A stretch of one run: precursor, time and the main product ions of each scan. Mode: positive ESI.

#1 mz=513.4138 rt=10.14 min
513.4133 100
511.3691 2
495.4641 2
471.0891 2
469.3260 2
457.2986 3
432.0975 2
398.3052 2
397.2823 2
377.7678 2
343.8012 2
294.9865 2
258.1707 2
117.0887 2

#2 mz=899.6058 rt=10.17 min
899.6030 100
735.5075 14
680.4336 12
563.3776 15
561.3599 14
516.2634 13
389.2878 17
258.1678 13
233.1833 13
230.1485 17
220.1799 14
219.1747 39
101.0934 15
87.9457 13

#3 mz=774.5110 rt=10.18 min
774.5086 100
772.4931 34
770.4963 13
715.4913 18
714.4811 18
335.1742 19
257.1488 13
235.2145 15
191.1302 15
186.1230 17
180.1136 14
175.1302 19
133.0872 16
89.0618 12

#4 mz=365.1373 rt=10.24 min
363.3265 49
349.3264 45
309.1582 64
249.1225 49
210.0859 49
208.8918 42
184.1733 60
183.1848 100
165.9774 54
165.9467 37
122.1016 40
93.0740 73
90.9821 61
80.9451 62

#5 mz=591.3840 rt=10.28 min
591.3881 100
589.5513 21
588.5510 21
552.3622 24
533.3710 21
532.3798 26
531.4504 25
531.3639 34
480.2662 19
419.2357 20
327.3295 19
320.8164 17
310.3058 32
211.0614 24

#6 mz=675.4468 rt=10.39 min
675.4462 100
673.4684 25
536.4713 27
535.4851 16
506.4225 14
317.1896 14
258.1642 16
247.8251 16
206.1356 23
205.1331 14
203.1283 21
175.1393 16
166.1055 14
157.1233 18

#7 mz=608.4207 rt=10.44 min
608.4200 100
606.4545 29
606.3934 79
605.3955 47
604.4685 28
551.4810 29
493.2383 30
430.2914 28
420.2395 35
344.3157 36
319.2058 28
225.0726 27
165.0355 31
123.0408 31

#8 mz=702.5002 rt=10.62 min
702.5077 86
700.4180 45
699.4628 69
660.3389 49
659.3431 47
641.2902 38
563.5026 48
557.1415 46
482.3690 37
242.1433 36
206.1377 100
186.1232 36
177.1173 35
157.1225 89

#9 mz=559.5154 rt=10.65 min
559.5154 100
557.4352 24
536.8647 4
515.3109 9
429.2943 5
345.2609 4
301.2078 4
264.1998 4
247.9368 5
178.9095 4
126.0581 5
124.0883 4
114.9918 4
107.9667 4

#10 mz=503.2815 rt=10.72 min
503.2826 100
483.2910 12
457.2779 19
413.2491 13
399.2266 30
347.6931 15
308.1939 12
299.1457 12
213.0669 12
209.0986 13
184.8860 12
171.1208 12
155.1077 15
134.0189 12

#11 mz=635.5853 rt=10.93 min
635.5867 100
633.6664 10
633.6326 15
633.5697 43
523.4379 30
521.4194 22
467.3111 13
365.2788 9
310.3686 7
306.2716 8
289.2725 7
222.2818 7
179.0123 9
171.0925 7

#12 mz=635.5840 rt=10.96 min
635.5835 100
633.5678 56
617.5636 9
579.5120 8
524.4340 14
523.4363 14
521.4233 11
409.3243 9
376.4033 8
365.2739 9
283.3202 9
247.2641 9
143.1010 8
138.9388 10

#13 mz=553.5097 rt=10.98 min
553.5060 51
551.7469 22
551.4752 13
550.7469 41
465.3287 5
343.2338 5
315.2499 10
314.2497 29
313.2481 100
312.2383 5
263.2573 13
254.2322 6
205.1548 5
197.0299 5

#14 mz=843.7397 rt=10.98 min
843.7482 100
843.7372 57
841.7545 38
841.2528 52
823.7106 49
459.4309 37
261.2251 61
258.2181 35
215.1902 43
214.1532 38
203.1701 41
200.1656 44
185.1585 36
87.0626 79

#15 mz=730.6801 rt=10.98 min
730.6815 100
728.6306 30
728.1367 23
727.6295 21
685.5751 25
672.6045 14
645.7260 14
575.0818 14
429.3636 18
237.1326 14
206.1809 14
189.1704 17
185.0179 14
177.1606 15

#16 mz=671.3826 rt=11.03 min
671.3829 100
669.5872 15
617.5220 9
605.0088 9
539.4307 9
515.1879 11
472.3624 9
356.1136 9
343.1414 10
325.2628 11
290.8965 9
283.2729 10
173.1526 10
99.0786 10

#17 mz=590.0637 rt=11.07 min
590.0632 21
588.5544 69
587.6421 12
587.5469 100
325.1375 11
313.2014 11
297.1722 11
261.0855 10
216.9205 16
215.1498 13
186.1236 21
161.0183 10
141.1655 10
117.0897 17

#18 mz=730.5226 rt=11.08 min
730.5216 100
728.5295 12
728.5132 21
727.4731 38
686.4478 21
654.3919 12
586.2291 13
580.2903 12
401.1111 12
268.8417 12
261.1754 12
177.1252 12
117.0909 13
87.0474 13

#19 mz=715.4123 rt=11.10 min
713.4879 16
711.5139 12
671.3917 14
670.4072 30
669.4052 100
591.5223 12
449.8686 13
372.1714 13
195.0073 22
193.1620 12
186.1320 13
185.1110 16
179.1313 16
175.1336 12

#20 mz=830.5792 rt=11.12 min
830.5794 100
828.6255 10
828.5603 12
769.4442 10
661.5291 11
625.4363 10
577.1259 10
570.3243 10
447.3494 10
319.2070 10
258.1640 12
218.9276 11
206.1425 12
99.0884 10

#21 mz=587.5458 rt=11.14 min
587.5502 100
585.4658 23
501.2669 12
475.5376 12
403.3543 13
400.7673 16
379.2283 12
333.2807 12
312.3144 12
269.1375 12
216.9217 14
177.1060 12
162.1296 12
109.0271 14

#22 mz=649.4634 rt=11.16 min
649.4582 100
647.4427 91
646.5380 16
537.3369 21
535.3173 22
423.1877 16
322.1610 13
214.0745 15
213.0717 41
211.0574 16
191.1246 18
190.1241 15
167.0672 16
158.9635 18

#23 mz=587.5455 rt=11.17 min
587.5492 100
585.4773 20
565.8881 15
562.3658 22
519.2646 12
447.2811 12
389.2546 12
340.7805 13
331.2082 12
206.8895 13
179.1038 14
163.1082 14
107.9657 13
81.0110 13

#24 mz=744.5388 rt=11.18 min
744.5335 100
742.5185 45
660.4696 20
608.3761 20
575.4905 20
480.2486 20
428.8541 19
411.2057 19
346.2075 23
290.8754 20
216.9315 27
177.1167 20
117.0862 24
72.0568 22

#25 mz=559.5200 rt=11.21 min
559.5203 100
557.5066 12
557.4482 16
477.4202 12
361.2053 12
343.2130 12
338.1202 11
311.3058 12
295.9454 11
263.1432 11
245.1048 14
232.7834 16
99.0810 11
54.9395 11

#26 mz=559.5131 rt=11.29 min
559.5148 100
557.4406 19
515.3069 13
513.3397 17
457.2746 14
418.3794 12
385.2755 14
371.1763 12
269.2416 12
255.2253 13
242.2756 13
158.9633 12
140.0664 14
121.1102 19

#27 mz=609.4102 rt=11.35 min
607.3864 72
561.2659 65
543.2617 59
312.2958 64
312.1799 58
295.1313 64
245.8434 62
234.1781 57
233.1708 94
215.1454 69
186.1226 85
157.1012 100
153.0464 56
117.0929 98

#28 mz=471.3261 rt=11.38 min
471.3251 100
469.3912 14
469.3055 19
427.3019 13
426.1316 13
425.2907 13
259.0000 15
242.8540 13
217.0771 15
200.9456 14
173.1123 16
135.0026 16
107.9664 14
104.9726 13

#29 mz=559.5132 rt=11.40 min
559.5101 100
557.4848 14
557.4305 20
515.3202 19
423.0923 13
352.8889 11
236.9884 13
226.9581 13
214.0011 13
205.9958 12
203.0477 12
185.0364 11
132.9892 13
80.9517 13

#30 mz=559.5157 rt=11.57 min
559.5151 100
557.4428 39
515.3209 43
505.5047 28
502.3185 21
500.3689 21
382.2272 24
337.1570 20
295.9220 22
284.8116 21
283.1500 22
214.0456 22
189.0145 21
173.1366 25

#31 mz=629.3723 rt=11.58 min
629.3723 100
627.5319 7
589.6787 7
553.3510 7
446.7600 7
389.2469 7
365.2376 9
356.0790 8
300.2877 7
239.1424 8
226.9618 10
135.0054 10
117.0958 7
101.0610 7

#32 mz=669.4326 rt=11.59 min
667.5370 11
632.3870 8
631.3777 8
630.3777 42
629.3732 100
625.4052 8
467.2553 8
387.0027 8
317.3515 8
244.1640 10
206.1307 8
190.1750 8
157.1043 10
89.0599 8

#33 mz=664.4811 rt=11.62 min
664.4822 100
662.4754 86
662.0847 41
661.4696 73
607.3824 37
603.8975 35
603.4384 39
467.8224 35
409.2607 39
390.9663 36
300.9147 35
247.1050 36
186.1283 39
162.0486 35

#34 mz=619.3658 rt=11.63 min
619.3693 100
617.4288 33
616.5560 26
593.0087 21
491.2450 22
433.3568 20
371.1573 20
306.9552 21
298.9659 21
149.0279 20
139.1433 24
115.0791 23
97.0663 21
90.0512 25

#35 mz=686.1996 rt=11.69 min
684.2032 32
683.4341 39
619.5226 32
432.0799 31
430.0846 49
429.0913 100
359.0242 37
356.0703 30
355.0703 25
335.2182 24
242.2852 26
239.0890 41
225.0461 26
149.0447 25

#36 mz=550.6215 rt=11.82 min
550.6238 100
537.3593 9
536.4242 8
532.3848 9
459.2510 8
375.3029 14
346.2385 9
296.2892 8
263.1943 8
254.2448 9
243.1012 8
199.0894 8
109.0687 9
88.1144 10

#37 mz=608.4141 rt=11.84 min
608.4140 100
606.3504 9
605.4019 7
516.3115 6
476.2952 6
468.1933 6
423.2868 5
399.3133 6
390.2761 7
326.3181 6
229.1426 8
225.0415 5
88.0733 7
49.9969 7

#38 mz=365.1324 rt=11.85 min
363.1719 72
344.8488 77
339.3410 100
324.3191 73
299.1944 62
288.1065 80
250.9084 98
107.0826 82
82.9416 65

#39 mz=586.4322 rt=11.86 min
586.4304 24
584.8713 16
532.3798 13
531.3663 14
530.3703 63
476.3206 11
475.3110 38
474.3076 100
460.0520 11
418.2439 26
362.1833 24
332.3318 12
135.0021 12
88.1162 20

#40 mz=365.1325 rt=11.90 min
365.1296 85
351.1914 38
350.3314 33
349.3089 37
324.3291 95
323.8209 62
303.1316 42
206.0812 71
199.1291 100
184.8821 66
158.9704 82
135.8770 33
106.0794 84

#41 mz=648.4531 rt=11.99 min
610.4285 14
609.4235 37
608.4216 79
535.3563 21
389.3704 11
368.2547 12
268.8228 12
208.0742 14
203.1288 13
191.1651 21
190.1587 100
158.9343 11
148.9440 11
134.0970 13

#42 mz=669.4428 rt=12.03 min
669.4426 100
667.4484 10
551.4324 8
481.2919 8
476.9623 9
436.1856 9
312.2978 8
311.2909 8
299.2939 8
283.3079 7
283.2510 11
203.1227 7
187.1447 8
90.9745 8

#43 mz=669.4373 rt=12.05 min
669.4389 100
667.5299 18
646.4002 28
380.2946 16
351.2049 16
298.0567 15
274.1313 16
253.1357 16
242.2808 17
233.1736 17
227.9487 15
158.9649 27
135.0196 23
117.0938 17

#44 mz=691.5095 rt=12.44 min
691.5138 100
689.4984 52
579.4034 19
578.4572 13
577.3745 18
488.3694 12
467.2778 22
466.3586 12
357.1384 13
247.8281 17
233.0705 13
131.0712 12
90.9793 13
89.0589 14

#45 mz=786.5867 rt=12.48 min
786.5852 100
784.5800 14
780.4730 14
518.3463 13
408.4456 11
291.1879 11
280.0877 14
206.1709 14
203.1309 12
200.1246 16
195.1446 15
184.9860 14
162.9948 15
87.0450 16

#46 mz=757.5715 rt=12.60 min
757.5691 100
719.4958 16
701.1484 15
513.4388 14
488.9716 15
389.2557 15
323.1689 15
273.1844 14
219.0277 17
205.0367 16
203.1226 15
186.1228 18
155.1771 14
150.1031 18

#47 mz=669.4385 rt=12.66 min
669.4374 100
666.5660 25
599.0827 22
522.5465 20
499.3788 26
449.0584 21
440.2221 18
386.3549 23
283.2660 21
226.9535 23
161.0234 21
115.0776 17
107.9680 19
87.0437 28

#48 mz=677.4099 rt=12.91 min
677.4077 100
675.4905 21
652.9362 13
537.3840 21
535.2230 12
504.3303 12
495.2552 15
426.9755 13
283.2584 12
247.2055 13
245.0847 12
200.9551 11
177.1170 11
90.9762 13

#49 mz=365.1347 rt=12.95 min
363.1556 41
362.8488 37
356.1960 55
349.3223 30
324.3098 74
321.1385 49
309.1369 38
257.0090 83
158.9564 79
106.9500 100
90.9744 75

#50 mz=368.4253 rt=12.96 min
368.4244 100
352.3945 4
352.3571 4
325.3272 8
324.3266 18
274.9351 5
267.2761 4
254.1299 4
149.9618 4
137.1485 5
126.9865 4
123.0457 4
121.9193 4
107.9701 4

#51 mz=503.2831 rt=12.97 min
503.2786 100
501.3701 17
458.2743 20
457.2793 34
404.2623 11
400.2354 14
385.1756 9
371.1510 10
353.2196 14
301.2019 11
299.1217 10
195.1003 9
193.9829 12
93.0682 10

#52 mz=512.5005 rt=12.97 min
512.5020 85
456.1378 27
399.2497 28
311.2968 34
286.0346 35
285.2652 33
283.2621 100
274.9088 31
256.2605 66
256.1303 28
185.8334 29
176.0744 32
155.1102 29
102.0910 34

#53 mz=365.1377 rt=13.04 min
365.1376 99
363.2124 59
349.3185 59
310.1688 100
306.1939 87
304.3114 72
300.0953 71
195.1002 71
184.9941 55
184.8914 97
183.1843 99
162.0490 68
148.0351 85
116.9897 74

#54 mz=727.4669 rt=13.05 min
727.4680 20
692.3953 7
687.4473 22
686.4366 58
685.5233 9
685.4341 100
537.3916 7
341.2290 8
232.1305 8
223.1361 8
215.1437 8
210.0568 9
200.1185 8
175.1305 7

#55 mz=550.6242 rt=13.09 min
550.6232 100
548.8350 15
548.1852 14
534.4165 13
501.8449 14
451.4183 15
411.2532 13
327.2362 15
295.1522 13
263.2117 14
213.1008 14
174.9562 13
163.0546 21
117.0924 14

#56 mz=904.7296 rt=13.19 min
665.4542 8
664.4506 20
663.4615 19
607.3938 23
566.8900 8
551.3312 9
498.9038 11
430.9138 21
362.9277 15
243.9429 9
243.2852 25
243.1239 8
242.2841 100
226.9537 19

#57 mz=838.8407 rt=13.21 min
566.8878 13
538.4903 17
537.4828 38
498.8943 16
431.9204 22
430.9145 50
362.9269 79
313.0360 14
301.1192 21
294.9379 29
226.9509 100
178.1239 15
158.9675 14
90.9782 17

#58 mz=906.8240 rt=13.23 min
702.8714 25
663.4570 30
584.1700 18
430.9186 39
362.9291 30
336.9260 25
247.1685 52
242.9380 19
242.9242 18
242.2807 100
228.1317 20
226.9521 79
158.9638 22
124.0912 46

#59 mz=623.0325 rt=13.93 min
623.0335 88
558.0143 89
540.0056 100
499.9680 60
459.3053 73
413.9677 65
410.2992 72
400.3617 74
391.9735 69
373.9588 57
356.9760 63
342.0110 77
165.0588 63
161.9424 70

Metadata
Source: Stenotrophomonas maltophilia
MS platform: maXis
Preparation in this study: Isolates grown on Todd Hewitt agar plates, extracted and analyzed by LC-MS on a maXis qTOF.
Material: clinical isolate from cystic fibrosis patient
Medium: Todd Hewitt agar
Title: CF Strains Todd Hewitt Agar
Keywords: Cystic fibrosis, bacterial isolates
Repository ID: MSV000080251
